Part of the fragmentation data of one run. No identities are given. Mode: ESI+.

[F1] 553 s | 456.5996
20-100% at m/z 402.170,420.197,421.210,438.186,439.211,440.197.
0-20% at m/z 172.022,196.045,239.196,241.228,251.276,269.149,374.280,376.214,392.165,403.204,410.237,422.237,437.242.

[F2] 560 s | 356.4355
20-100% at m/z 140.166,182.150,183.177,184.186,233.224,243.235,251.243,261.242,278.260,279.226,296.251,297.244,338.262.
0-20% at m/z 137.176,141.181,149.134,163.186,166.193,167.124,169.197,200.085,234.248,252.271,262.223,280.194,314.232,320.270,339.298.

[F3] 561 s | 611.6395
20-100% at m/z 183.125,261.249,279.214,297.234,593.385,594.356.
0-20% at m/z 233.240,243.176,251.261,262.283,280.228,298.196,423.351,451.323,453.331,557.390,575.381,576.385.

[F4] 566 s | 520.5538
20-100% at m/z 184.035,502.318,503.273.
0-20% at m/z 185.008.

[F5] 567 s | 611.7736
20-100% at m/z 183.143,233.147,261.167,278.869,279.238,297.158,592.260,593.328,594.412.
0-20% at m/z 220.209,239.084,243.217,280.155,283.178,297.722,298.136,371.205,463.679,475.084,498.460,518.460,559.272,567.115,575.467,576.566,577.400,589.178,609.147.

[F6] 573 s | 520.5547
20-100% at m/z 184.076,502.298,503.274.
0-20% at m/z 185.047,504.173.

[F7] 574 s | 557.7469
20-100% at m/z 401.267,487.453,503.392,521.376,522.382,539.418,540.458.
0-20% at m/z 251.169,281.191,321.165,325.273,347.240,361.317,383.295,387.339,393.280,395.287,402.238,409.343,415.283,419.298,423.282,427.320,429.336,437.299,441.469,473.311,504.419.

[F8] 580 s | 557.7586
20-100% at m/z 169.082,229.100,337.168,494.039,510.125,511.046,512.169,521.367,538.215,539.323,540.171,541.124.
0-20% at m/z 230.072,328.086,371.175,415.174,416.182,445.244,493.047,495.137,511.915,513.186,515.136,522.389,535.540,537.131,538.870,540.462.

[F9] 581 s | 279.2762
20-100% at m/z 123.129,135.113,137.136,147.162,149.112,161.103,163.110,165.200,173.112,177.147,181.114,187.181,191.181,195.090,209.111,219.019,223.111,243.174,259.168,261.189.
0-20% at m/z 107.130,145.072,159.168,174.102,179.082,244.205,260.167,263.169.

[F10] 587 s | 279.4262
20-100% at m/z 123.163,137.129,147.122,149.179,151.093,161.141,163.106,165.167,173.171,177.089,181.103,187.148,191.126,195.134,209.169,223.145,243.210,261.179.
0-20% at m/z 121.153,131.098,133.148,135.104,159.153,167.123,179.121,205.091,219.258,244.116.

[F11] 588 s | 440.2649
20-100% at m/z 269.178,412.217,422.210,423.240.
0-20% at m/z 154.031,172.031,198.063,216.091,239.132,241.136,243.128,251.211,270.256,315.286,386.157,404.216,405.124,413.217,421.200,424.161.

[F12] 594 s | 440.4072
20-100% at m/z 395.254,412.237,422.195,423.220.
0-20% at m/z 154.128,172.094,211.097,216.019,225.162,239.183,241.138,243.235,244.248,251.168,269.168,279.125,297.083,307.165,315.149,377.228,396.213,404.174,405.220,411.218,421.197,424.214.

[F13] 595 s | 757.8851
20-100% at m/z 621.340,622.334.
0-20% at m/z 462.235,465.300,466.238,507.243,623.267,738.172,738.375,739.026,739.378.

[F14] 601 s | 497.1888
20-100% at m/z 184.041,478.303,479.284.
0-20% at m/z 480.346.

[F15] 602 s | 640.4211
20-100% at m/z 354.117,380.096,381.088,398.053,620.967,622.292,623.185.
0-20% at m/z 196.073,234.116,362.169,372.128,399.209,424.210,426.121,448.186,464.181,476.097,495.250,527.230,529.157,593.090,595.189,605.255,609.258,621.391,623.385,624.226,634.178.

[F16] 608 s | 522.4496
20-100% at m/z 184.054,504.318,505.326.
0-20% at m/z 185.046.

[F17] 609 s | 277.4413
20-100% at m/z 121.159,135.090,147.145,149.120,159.110,161.170,163.152,165.140,171.147,175.156,179.174,189.124,193.152,207.143,217.150,221.166,231.181,235.195,241.152,259.175.
0-20% at m/z 119.114,173.158,177.118,181.177,185.122,195.080,203.147,260.231.

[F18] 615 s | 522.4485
20-100% at m/z 184.055,504.315,505.293.
0-20% at m/z 503.192,506.271.

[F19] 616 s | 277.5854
20-100% at m/z 149.073,161.108,163.190,205.033,241.198,259.153.
0-20% at m/z 121.156,133.086,135.114,143.084,147.072,165.110,171.088,173.039,175.117,177.212,184.959,189.106,193.027,195.149,207.139,208.049,217.202,219.202,219.907,221.210,231.201,235.153.

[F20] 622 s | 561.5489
20-100% at m/z 245.176,282.289,286.175,304.268,385.180,431.390,445.389,449.328,525.491,526.379,542.394,543.078,543.419,544.026,544.341,545.234.
0-20% at m/z 279.188,284.024,301.269,319.219,335.236,376.064,419.312,433.444,530.272,551.079,551.850,552.275.

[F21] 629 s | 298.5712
20-100% at m/z 279.206.
0-20% at m/z 163.193,177.174,200.112,219.034,243.164,261.177,262.175,269.082,277.084,279.994,280.235,281.159.

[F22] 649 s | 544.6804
20-100% at m/z 377.332,378.308.
0-20% at m/z 171.143,173.096,175.106,187.125,269.183,393.254,394.273,411.349,529.392.

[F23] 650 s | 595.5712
20-100% at m/z 469.197,470.220,509.206,512.213,512.688,513.220,576.316,577.226,578.271.
0-20% at m/z 215.192,259.166,287.070,319.246,331.149,335.186,347.137,375.139,461.168,481.268,487.147,493.375,510.161,513.710,514.134,533.187,564.076,564.337,579.170.

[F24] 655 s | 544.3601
20-100% at m/z 377.327,529.273.
0-20% at m/z 241.158,291.169,315.269,378.364,393.234,394.264,401.324,411.176,413.429,417.278,429.224,433.056,445.292,481.164,482.219,487.334,499.129,503.119,517.460,520.691,525.128,526.227,528.226,541.845,542.274,542.480.

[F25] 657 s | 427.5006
20-100% at m/z 311.150,324.341,325.330,391.274,408.173,409.200.
0-20% at m/z 172.079,211.172,213.145,226.092,237.118,251.161,252.135,255.114,267.127,269.145,279.152,285.232,293.125,303.164,313.156,381.299,390.174,392.256,410.251,411.198.

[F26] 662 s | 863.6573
20-100% at m/z 497.269,641.235,659.275,683.357,845.350.
0-20% at m/z 295.145,337.143,355.182,373.109,498.353,505.270,515.316,660.321,684.364,701.377,844.912,846.276.

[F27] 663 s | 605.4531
20-100% at m/z 475.140,493.225,494.179,587.298,588.213.
0-20% at m/z 311.099,319.026,320.335,333.216,375.155,379.897,429.112,447.118,461.266,461.929,492.115,495.237,510.804,533.162,541.265,560.266,561.278,568.337,574.147,586.816,589.192,594.532,595.710.

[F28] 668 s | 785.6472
20-100% at m/z 229.067,337.220,353.119,371.170,565.263,767.307,768.360.
0-20% at m/z 336.740,338.095,505.027,505.435,521.164,523.217,539.042,557.298,564.443,566.251,583.041,583.292,584.147,725.416,726.300,749.370,750.144,765.932,766.512,767.741.

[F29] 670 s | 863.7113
20-100% at m/z 497.301,659.314,681.238,683.306,843.412,844.196,844.498,845.355,846.309.
0-20% at m/z 295.072,355.150,481.212,565.070,641.180,658.677,667.327,682.207,682.990,700.714,713.257,803.451,815.332,825.266,830.331,842.912,853.394,854.019,861.329.

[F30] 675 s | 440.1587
20-100% at m/z 422.200,423.199.
0-20% at m/z 172.046,225.184,226.045,227.165,241.181,251.165,269.152,404.188,420.224,421.289.

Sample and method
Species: Fungi
Acquired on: amaZon X
Preparation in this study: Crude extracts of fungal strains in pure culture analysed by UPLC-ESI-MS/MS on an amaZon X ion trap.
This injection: setting: root endosphere isolate; method: UPLC-ESI-MS/MS, amaZon X; material: crude extract of pure fungal culture
Project: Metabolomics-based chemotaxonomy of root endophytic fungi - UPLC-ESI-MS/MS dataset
